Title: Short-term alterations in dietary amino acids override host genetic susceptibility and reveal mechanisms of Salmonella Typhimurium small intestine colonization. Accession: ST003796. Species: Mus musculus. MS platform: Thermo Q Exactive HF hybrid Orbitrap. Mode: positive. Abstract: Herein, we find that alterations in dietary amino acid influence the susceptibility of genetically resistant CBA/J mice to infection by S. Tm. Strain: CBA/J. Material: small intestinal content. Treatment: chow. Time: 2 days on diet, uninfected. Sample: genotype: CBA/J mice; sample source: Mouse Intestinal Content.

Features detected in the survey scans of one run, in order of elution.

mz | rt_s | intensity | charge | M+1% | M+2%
141.0340 | 260 | 3.6e6 | - | - | -
622.3446 | 260 | 8.2e5 | 1 | 33 | -
467.2502 | 260 | 6.8e5 | 1 | 22 | -
254.1387 | 261 | 8.7e5 | 1 | 16 | -
656.1821 | 262 | 5.6e5 | 1 | 34 | 8
328.2230 | 262 | 2.1e6 | 1 | 18 | -
537.2237 | 262 | 8.6e5 | 1 | 26 | -
511.2917 | 262 | 7.2e5 | 1 | 29 | -
626.1715 | 262 | 4.6e5 | - | - | -
269.0880 | 262 | 4.7e5 | - | - | -
137.0459 | 263 | 1.3e6 | - | - | -
528.3168 | 263 | 1.2e6 | 1 | 33 | -
273.0762 | 264 | 2.4e6 | - | - | -
447.0922 | 264 | 1.4e6 | 1 | 23 | 4
295.0582 | 264 | 1.0e6 | 1 | 11 | -
526.3140 | 264 | 6.8e5 | - | - | -
494.8117 | 265 | 3.0e6 | - | - | -
273.0761 | 265 | 2.6e6 | 1 | 11 | -
263.1424 | 265 | 1.3e6 | - | - | -
127.1230 | 265 | 1.2e6 | - | - | -
431.2864 | 266 | 2.0e6 | - | - | -
263.1424 | 266 | 1.5e6 | 1 | 11 | 5
494.8115 | 266 | 8.1e5 | - | - | -
948.4822 | 266 | 5.6e5 | 1 | 58 | 20
74.0964 | 267 | 3.6e6 | - | - | -
326.2073 | 267 | 9.9e5 | 1 | 17 | -
134.1176 | 268 | 3.7e6 | 1 | 7 | -
494.8117 | 269 | 1.0e6 | - | - | -
132.1020 | 269 | 9.5e5 | 1 | 8 | -
316.2230 | 269 | 9.2e5 | - | - | -
401.2758 | 270 | 5.8e5 | - | - | -
614.3659 | 270 | 9.1e5 | 1 | 40 | 9
649.3553 | 270 | 4.6e5 | 1 | 29 | -
173.1398 | 270 | 1.6e6 | - | - | -
332.1815 | 270 | 8.1e5 | 1 | 15 | -
114.0662 | 272 | 1.0e6 | - | - | -
314.0916 | 272 | 1.4e6 | 1 | 12 | 5
360.1916 | 272 | 1.6e6 | - | - | -
378.1328 | 272 | 1.6e6 | 1 | 14 | 6
256.0638 | 272 | 1.1e6 | 1 | 12 | -
192.0880 | 273 | 2.7e6 | 1 | 9 | -
271.1288 | 273 | 4.8e5 | - | - | -
329.1495 | 273 | 1.4e6 | - | - | -
150.0775 | 273 | 1.1e6 | 1 | 8 | -
492.2777 | 273 | 4.8e5 | 1 | 49 | -
528.2991 | 274 | 1.7e6 | 1 | 29 | -
510.2885 | 274 | 6.9e5 | - | - | -
420.2229 | 274 | 5.1e5 | - | - | -
399.2602 | 274 | 1.6e6 | 1 | 21 | -
568.2914 | 274 | 1.1e6 | 1 | 29 | -
285.0755 | 274 | 1.0e6 | 1 | 18 | -
302.1499 | 274 | 8.0e5 | 1 | 18 | -
565.3316 | 274 | 6.8e5 | 1 | 30 | -
116.0818 | 275 | 3.6e6 | 1 | 5 | -
120.1019 | 275 | 6.1e5 | - | - | -
494.8116 | 275 | 1.0e6 | - | - | -
268.1040 | 275 | 7.1e5 | - | - | -
404.1486 | 275 | 9.3e5 | 1 | 21 | -
385.1605 | 276 | 2.2e6 | - | - | -
711.0697 | 276 | 5.5e5 | 1 | 18 | -
475.1348 | 276 | 6.2e5 | 1 | 28 | -
255.0650 | 277 | 3.7e6 | 1 | 17 | -
713.0667 | 277 | 7.1e5 | 1 | 11 | 81
242.1135 | 277 | 7.0e5 | - | - | -
700.3861 | 277 | 1.2e6 | 2 | 78 | -
188.0919 | 277 | 1.1e6 | 1 | 9 | -
180.0656 | 277 | 7.6e5 | 1 | 9 | -
74.0964 | 277 | 3.5e6 | - | - | -
170.0813 | 277 | 5.4e5 | - | - | -
532.2940 | 278 | 1.1e6 | - | - | -
476.1552 | 278 | 5.4e5 | 1 | 24 | -
217.0973 | 278 | 5.2e5 | 1 | 14 | -
183.0687 | 278 | 5.1e5 | - | - | -
412.1903 | 278 | 5.1e5 | - | - | -
172.0969 | 278 | 5.7e5 | - | - | -
362.2172 | 278 | 8.7e5 | - | - | -
234.1489 | 279 | 5.5e5 | 1 | 13 | -
182.0814 | 279 | 3.1e6 | - | - | -
549.3205 | 279 | 1.7e6 | 1 | 30 | -
261.1446 | 279 | 6.2e5 | 1 | 13 | -
306.1118 | 279 | 5.5e5 | 1 | 13 | -
913.4665 | 279 | 4.8e5 | 1 | 48 | -
242.1863 | 279 | 6.4e5 | 1 | 14 | -
249.1269 | 280 | 2.0e6 | 1 | 11 | 5
494.8117 | 280 | 1.2e6 | - | - | -
597.2875 | 280 | 7.8e5 | - | - | -
478.2661 | 280 | 2.2e6 | 1 | 25 | -
206.0926 | 281 | 1.1e6 | 1 | 10 | -
494.8117 | 281 | 8.5e5 | - | - | -
137.0711 | 281 | 1.2e6 | - | - | -
212.1031 | 282 | 2.2e6 | 1 | 10 | -
154.0976 | 282 | 1.3e6 | 1 | 10 | -
202.1075 | 282 | 8.4e5 | 1 | 11 | -
348.1765 | 282 | 5.2e5 | - | - | -
349.1506 | 282 | 5.7e5 | 1 | 18 | -
302.2074 | 283 | 2.8e6 | 1 | 13 | -
473.2970 | 283 | 4.6e5 | 1 | 24 | -
670.3795 | 284 | 7.4e5 | 1 | 36 | 11
193.1085 | 285 | 9.9e5 | 1 | 11 | -
494.8116 | 285 | 7.2e5 | - | - | -
304.1767 | 285 | 5.7e5 | - | - | -
146.0924 | 286 | 1.6e6 | - | - | -
160.0969 | 286 | 6.6e5 | 1 | 8 | -
664.4001 | 286 | 2.8e6 | 1 | 32 | 8
263.1390 | 286 | 2.7e6 | - | - | -
74.0964 | 286 | 3.5e6 | - | - | -
204.1231 | 287 | 3.6e6 | - | - | -
143.1180 | 287 | 4.7e5 | - | - | -
686.4556 | 287 | 5.3e5 | 1 | 33 | -
71.3780 | 287 | 7.0e5 | - | - | -
225.1234 | 287 | 5.4e5 | - | - | -
204.1231 | 288 | 3.8e6 | 1 | 9 | -
255.0950 | 288 | 3.0e6 | - | - | -
120.0655 | 288 | 1.7e6 | - | - | -
494.8115 | 289 | 4.7e5 | - | - | -
278.1710 | 289 | 1.1e6 | 1 | 13 | -
277.1506 | 289 | 9.1e5 | - | - | -
423.3618 | 289 | 7.8e5 | 1 | 28 | -
373.2444 | 289 | 2.1e6 | - | - | -
120.0655 | 289 | 2.0e6 | 1 | 5 | -
564.3237 | 289 | 5.3e5 | 1 | 25 | -
255.0950 | 290 | 3.8e6 | 1 | 12 | -
487.2009 | 290 | 3.3e6 | 1 | 22 | 3
237.1346 | 290 | 5.2e5 | - | - | -
441.3725 | 290 | 1.0e6 | 1 | 36 | -
333.2211 | 290 | 1.0e6 | 1 | 7 | -
330.1657 | 290 | 6.5e5 | - | - | -
216.1060 | 290 | 6.2e5 | - | - | -
346.2335 | 290 | 4.9e5 | - | - | -
573.3031 | 291 | 5.0e5 | - | - | -
527.2711 | 291 | 2.6e6 | 1 | 24 | 4
366.2022 | 291 | 1.5e6 | 1 | 21 | -
463.2583 | 291 | 1.2e6 | 1 | 19 | 5
440.2217 | 291 | 7.8e5 | 1 | 24 | -
748.4236 | 291 | 7.5e5 | 1 | 44 | 12
930.5414 | 291 | 5.8e5 | - | - | -
935.4969 | 291 | 5.3e5 | - | - | -
191.0894 | 291 | 3.4e6 | - | - | -
184.0718 | 291 | 6.2e5 | 1 | 11 | -
146.0601 | 292 | 8.3e5 | - | - | -
157.0761 | 292 | 7.9e5 | 1 | 13 | -
302.2073 | 293 | 3.2e6 | 1 | 14 | -
334.1798 | 293 | 1.2e6 | 1 | 19 | -
405.2165 | 293 | 9.7e5 | - | - | -
499.2546 | 293 | 7.5e5 | 1 | 35 | -
581.2749 | 293 | 5.7e5 | 1 | 25 | -
159.0917 | 293 | 1.4e6 | - | - | -
146.0601 | 293 | 1.1e6 | 1 | 16 | -
209.1194 | 293 | 8.0e5 | - | - | -
128.1309 | 293 | 3.3e6 | - | - | -
477.2707 | 293 | 1.1e6 | - | - | -
530.2973 | 293 | 5.4e5 | - | - | -
417.2705 | 293 | 4.6e5 | - | - | -
359.2286 | 294 | 1.2e6 | - | - | -
157.0761 | 294 | 7.3e5 | - | - | -
144.0809 | 294 | 6.6e5 | 1 | 16 | -
288.1917 | 294 | 1.6e6 | - | - | -
242.1862 | 294 | 1.1e6 | - | - | -
192.0928 | 294 | 5.3e5 | - | - | -
184.1082 | 294 | 5.0e5 | - | - | -
189.0694 | 294 | 4.9e5 | - | - | -
132.0808 | 294 | 4.8e5 | - | - | -
517.2633 | 294 | 9.7e5 | 1 | 31 | -
409.1869 | 294 | 1.2e6 | 1 | 28 | -
527.0490 | 294 | 7.1e5 | 1 | 23 | -
400.2635 | 294 | 6.4e5 | - | - | -
412.2056 | 294 | 6.2e5 | 1 | 21 | -
118.0650 | 295 | 1.6e6 | 1 | 12 | -
506.2954 | 295 | 7.4e5 | - | - | -
149.0598 | 295 | 1.2e6 | - | - | -
107.0491 | 295 | 8.6e5 | - | - | -
91.0545 | 295 | 6.7e5 | - | - | -
131.0492 | 295 | 1.4e6 | - | - | -
485.3164 | 295 | 9.4e5 | - | - | -
219.0877 | 295 | 9.1e5 | - | - | -
273.1444 | 295 | 7.0e5 | 1 | 16 | -
104.0577 | 295 | 5.5e5 | - | - | -
565.1551 | 296 | 2.7e6 | 1 | 29 | 7
104.1071 | 296 | 1.8e6 | - | - | -
314.2072 | 296 | 7.2e5 | - | - | -
431.1924 | 296 | 4.8e5 | 1 | 29 | -
173.1303 | 296 | 1.5e6 | - | - | -
186.0874 | 296 | 1.1e6 | - | - | -
245.1608 | 296 | 7.1e5 | - | - | -
741.3926 | 296 | 5.6e5 | 1 | 50 | -
127.1247 | 296 | 1.1e6 | - | - | -
129.1343 | 296 | 6.0e5 | - | - | -
201.0871 | 296 | 5.7e5 | - | - | -
433.1340 | 296 | 5.0e5 | 1 | 24 | -
399.2601 | 297 | 3.3e6 | - | - | -
145.1336 | 297 | 2.7e6 | - | - | -
366.1659 | 297 | 1.1e6 | 1 | 23 | -
425.2756 | 297 | 8.7e5 | - | - | -
429.2707 | 297 | 6.0e5 | 1 | 29 | -
421.2425 | 297 | 9.1e5 | - | - | -
433.3020 | 297 | 8.1e5 | 1 | 19 | -
72.0807 | 297 | 6.9e5 | - | - | -
617.2715 | 297 | 5.0e5 | - | - | -
443.2500 | 297 | 4.8e5 | - | - | -
526.2871 | 297 | 4.6e5 | - | - | -
173.1303 | 297 | 1.4e6 | 1 | 12 | -
392.1814 | 297 | 1.3e6 | - | - | -
239.1366 | 297 | 1.3e6 | 1 | 10 | -
587.1372 | 297 | 8.9e5 | 1 | 31 | -
546.2357 | 297 | 7.6e5 | 1 | 31 | -
201.0983 | 297 | 5.6e5 | - | - | -
524.2538 | 298 | 2.8e6 | 1 | 26 | 6
166.0827 | 298 | 1.0e6 | - | - | -
630.3819 | 298 | 6.7e5 | 1 | 38 | -
874.4413 | 298 | 5.3e5 | - | - | -
86.0969 | 298 | 1.6e6 | - | - | -
515.3273 | 298 | 1.3e6 | 1 | 17 | -
494.8116 | 298 | 6.7e5 | - | - | -
536.3055 | 299 | 1.2e6 | 1 | 30 | -
428.2043 | 299 | 7.8e5 | - | - | -
256.1767 | 301 | 2.5e6 | 1 | 12 | -
162.0761 | 301 | 6.5e5 | - | - | -
141.0659 | 301 | 9.1e5 | - | - | -
131.1179 | 301 | 9.1e5 | - | - | -
175.1442 | 301 | 5.0e5 | - | - | -
867.4242 | 302 | 2.4e6 | - | - | -
474.2922 | 302 | 1.1e6 | 1 | 24 | -
395.2264 | 302 | 5.1e5 | - | - | -
868.4276 | 302 | 1.2e6 | - | - | -
889.4062 | 302 | 8.6e5 | 1 | 55 | 15
369.1767 | 302 | 8.2e5 | 1 | 20 | -
399.1307 | 302 | 6.5e5 | - | - | -
444.2815 | 302 | 5.0e5 | - | - | -
543.2184 | 302 | 4.5e5 | 1 | 27 | -
500.2713 | 303 | 1.1e6 | 1 | 23 | -
164.1282 | 303 | 9.3e5 | - | - | -
358.1970 | 303 | 1.2e6 | - | - | -
377.1487 | 303 | 1.1e6 | 1 | 18 | -
508.2438 | 303 | 5.7e5 | - | - | -
579.3499 | 303 | 7.3e5 | - | - | -
332.1814 | 303 | 5.6e5 | 1 | 18 | -
320.1638 | 303 | 4.8e5 | 1 | 18 | -
385.2443 | 303 | 1.5e6 | 1 | 21 | -
513.2377 | 303 | 1.3e6 | 1 | 28 | -
210.0795 | 304 | 2.2e6 | 1 | 8 | -
341.1740 | 304 | 1.5e6 | 1 | 18 | -
431.2863 | 304 | 5.4e5 | 1 | 23 | -
123.0552 | 305 | 1.5e6 | 1 | 8 | -
254.1168 | 305 | 8.9e5 | - | - | -
302.1498 | 305 | 8.3e5 | 1 | 20 | -
346.2335 | 305 | 6.8e5 | - | - | -
403.2186 | 305 | 1.6e6 | 1 | 21 | 7
534.2957 | 305 | 1.0e6 | 1 | 31 | -
272.1240 | 305 | 9.4e5 | - | - | -
712.3121 | 305 | 5.5e5 | 1 | 33 | -
456.2815 | 305 | 5.3e5 | 1 | 24 | -
470.2973 | 305 | 3.7e6 | 1 | 27 | 4
663.3881 | 305 | 5.3e5 | 1 | 35 | -
501.2078 | 305 | 4.7e5 | 1 | 28 | -
504.2815 | 305 | 1.4e6 | 1 | 28 | -
492.2792 | 305 | 9.3e5 | 1 | 24 | -
526.3236 | 305 | 5.9e5 | - | - | -
294.1058 | 305 | 5.2e5 | - | - | -
281.1495 | 306 | 2.6e6 | - | - | -
370.1131 | 306 | 9.6e5 | - | - | -
276.1706 | 306 | 5.2e5 | - | - | -
249.1268 | 306 | 2.8e6 | 1 | 13 | 5
421.1338 | 306 | 1.2e6 | 1 | 19 | -
549.3204 | 306 | 1.1e6 | 1 | 30 | -
443.1159 | 307 | 9.5e5 | 1 | 22 | -
244.0928 | 307 | 9.0e5 | - | - | -
432.2241 | 307 | 2.5e6 | 1 | 24 | -
112.0504 | 307 | 9.1e5 | 1 | 6 | -
488.3078 | 307 | 8.6e5 | 1 | 22 | -
454.2059 | 307 | 6.0e5 | 1 | 25 | -
672.4402 | 307 | 6.0e5 | 1 | 35 | -
381.2106 | 308 | 1.2e6 | - | - | -
118.0862 | 308 | 1.6e6 | - | - | -
494.8115 | 308 | 1.7e6 | - | - | -
148.0604 | 309 | 1.2e6 | 1 | 8 | -
305.1454 | 309 | 4.8e5 | - | - | -
229.1547 | 309 | 3.7e6 | - | - | -
713.4551 | 309 | 2.7e6 | 1 | 36 | 8
118.0861 | 309 | 2.2e6 | - | - | -
283.0899 | 309 | 2.2e6 | - | - | -
392.2025 | 309 | 1.7e6 | 1 | 20 | -
543.1908 | 309 | 1.5e6 | 1 | 18 | -
104.1070 | 309 | 1.1e6 | - | - | -
378.1868 | 309 | 6.9e5 | 1 | 17 | -
127.0389 | 309 | 6.5e5 | - | - | -
599.3762 | 309 | 5.4e5 | - | - | -
587.1580 | 310 | 2.2e6 | - | - | -
700.4001 | 310 | 6.2e5 | - | - | -
433.1339 | 310 | 1.7e6 | 1 | 20 | -
447.0919 | 310 | 1.3e6 | 1 | 23 | -
571.2849 | 310 | 5.2e5 | - | - | -
255.1586 | 310 | 4.6e5 | - | - | -
565.1756 | 311 | 3.9e6 | 1 | 26 | 6
549.3030 | 311 | 2.3e6 | 1 | 29 | 5
536.3076 | 311 | 4.6e5 | - | - | -
588.1614 | 311 | 5.1e5 | 1 | 24 | -
74.0964 | 311 | 3.3e6 | - | - | -
587.1376 | 311 | 8.0e5 | 1 | 28 | 6
489.2553 | 311 | 6.8e5 | - | - | -
494.8115 | 312 | 2.2e6 | - | - | -
453.7849 | 312 | 4.6e5 | - | - | -
145.1084 | 312 | 3.4e6 | - | - | -
727.8428 | 312 | 1.8e6 | 2 | 86 | -
678.4181 | 312 | 2.4e6 | 1 | 37 | -
259.1288 | 312 | 1.0e6 | - | - | -
567.1607 | 312 | 5.3e5 | - | - | -
266.0956 | 313 | 4.6e5 | 1 | 13 | -
145.1084 | 314 | 3.9e6 | 1 | 6 | -
201.0982 | 314 | 7.2e5 | - | - | -
531.3098 | 314 | 5.1e5 | - | - | -
227.1026 | 314 | 1.3e6 | - | - | -
116.0705 | 314 | 7.3e5 | - | - | -
344.1450 | 314 | 6.9e5 | - | - | -
762.4027 | 314 | 1.0e6 | 1 | 39 | -
494.8114 | 315 | 2.0e6 | - | - | -
581.2749 | 315 | 1.2e6 | 1 | 26 | -
104.8342 | 315 | 5.2e5 | - | - | -
444.2814 | 315 | 9.3e5 | 1 | 21 | -
145.1084 | 315 | 3.0e6 | - | - | -
399.2600 | 315 | 2.1e6 | 1 | 20 | -
464.2502 | 316 | 3.3e6 | 1 | 24 | -
313.1214 | 316 | 3.1e6 | 1 | 15 | -
204.0325 | 316 | 2.0e6 | 1 | 7 | 5
639.3233 | 316 | 5.9e5 | - | - | -
230.1580 | 316 | 1.2e6 | 1 | 5 | -
87.0444 | 316 | 5.6e5 | - | - | -
305.0766 | 317 | 2.9e6 | 1 | 15 | -
100.0758 | 317 | 2.5e6 | 1 | 5 | -
402.1603 | 317 | 1.3e6 | 1 | 20 | -
584.2546 | 317 | 1.1e6 | 1 | 25 | -
965.5072 | 317 | 8.7e5 | 1 | 57 | 19
603.3134 | 317 | 5.8e5 | 1 | 34 | -
486.2320 | 317 | 4.9e5 | 1 | 21 | -
455.2497 | 317 | 4.6e5 | - | - | -
288.1916 | 317 | 1.6e6 | 1 | 16 | -
357.1765 | 317 | 4.8e5 | 1 | 17 | -
407.1157 | 317 | 5.2e5 | 1 | 19 | -
318.2022 | 317 | 2.2e6 | 1 | 16 | -
481.2654 | 317 | 1.4e6 | 1 | 28 | -
516.2285 | 318 | 8.3e5 | 1 | 24 | -
367.1949 | 318 | 5.3e5 | - | - | -
345.2130 | 319 | 3.6e6 | 1 | 16 | -
325.1392 | 319 | 1.3e6 | 1 | 17 | -
416.2500 | 319 | 1.6e6 | 1 | 20 | -
863.4632 | 320 | 6.5e5 | - | - | -
609.2507 | 320 | 6.0e5 | - | - | -
186.0873 | 320 | 5.6e5 | - | - | -
435.2964 | 320 | 6.2e5 | 1 | 24 | -
842.4843 | 321 | 1.3e6 | 1 | 30 | -
517.2768 | 321 | 1.0e6 | 1 | 28 | -
358.1970 | 321 | 8.8e5 | - | - | -
330.2021 | 321 | 1.2e6 | 1 | 18 | -
304.1389 | 321 | 5.4e5 | 1 | 14 | -
544.2599 | 321 | 4.7e5 | - | - | -
417.2324 | 321 | 9.2e5 | - | - | -
131.1179 | 321 | 1.7e6 | - | - | -
494.8114 | 321 | 1.5e6 | - | - | -
158.1176 | 322 | 2.9e6 | - | - | -
416.2290 | 322 | 3.6e6 | - | - | -
841.4812 | 322 | 2.9e6 | - | - | -
543.3500 | 322 | 1.9e6 | - | - | -
711.2900 | 322 | 7.7e5 | - | - | -
435.1471 | 322 | 7.3e5 | - | - | -
160.0968 | 322 | 4.6e5 | - | - | -
587.2801 | 322 | 8.7e5 | 1 | 33 | -
374.2284 | 322 | 6.1e5 | 1 | 24 | -
237.1234 | 323 | 2.5e6 | 1 | 13 | -
276.1342 | 323 | 2.1e6 | 1 | 14 | -
513.2993 | 323 | 1.2e6 | 1 | 31 | -
800.3821 | 323 | 8.7e5 | 1 | 48 | 15
114.0913 | 323 | 7.2e5 | - | - | -
432.2241 | 323 | 5.3e5 | - | - | -
131.1180 | 323 | 2.1e6 | 1 | 8 | -
300.1916 | 323 | 1.4e6 | - | - | -
566.1585 | 323 | 1.2e6 | - | - | -
227.1390 | 323 | 1.1e6 | 1 | 14 | -
696.4288 | 323 | 8.3e5 | 1 | 37 | -
544.3536 | 323 | 5.2e5 | - | - | -
959.5206 | 324 | 2.0e6 | 1 | 55 | 18
131.1180 | 324 | 1.8e6 | - | - | -
425.2369 | 324 | 9.5e5 | 1 | 19 | -
225.1209 | 324 | 8.7e5 | 1 | 12 | -
212.1030 | 324 | 8.2e5 | 1 | 12 | -
474.2922 | 324 | 5.5e5 | 1 | 24 | -
405.2707 | 324 | 6.8e5 | 1 | 25 | -
411.1696 | 324 | 5.4e5 | 1 | 17 | -
176.1282 | 325 | 8.6e5 | - | - | -
495.2812 | 325 | 6.5e5 | 1 | 30 | -
295.1652 | 325 | 5.2e5 | 1 | 18 | -
202.1187 | 325 | 4.7e5 | - | - | -
312.1916 | 325 | 6.1e5 | - | - | -
210.0374 | 325 | 4.8e5 | - | - | -
228.1708 | 325 | 1.4e6 | 1 | 13 | -
218.0925 | 325 | 7.8e5 | 1 | 12 | -
382.1971 | 325 | 7.7e5 | - | - | -
494.8116 | 326 | 2.0e6 | - | - | -
360.2128 | 326 | 5.9e5 | - | - | -
247.0925 | 326 | 5.8e5 | - | - | -
213.0771 | 326 | 4.7e5 | - | - | -
382.1706 | 326 | 4.7e5 | 1 | 16 | -
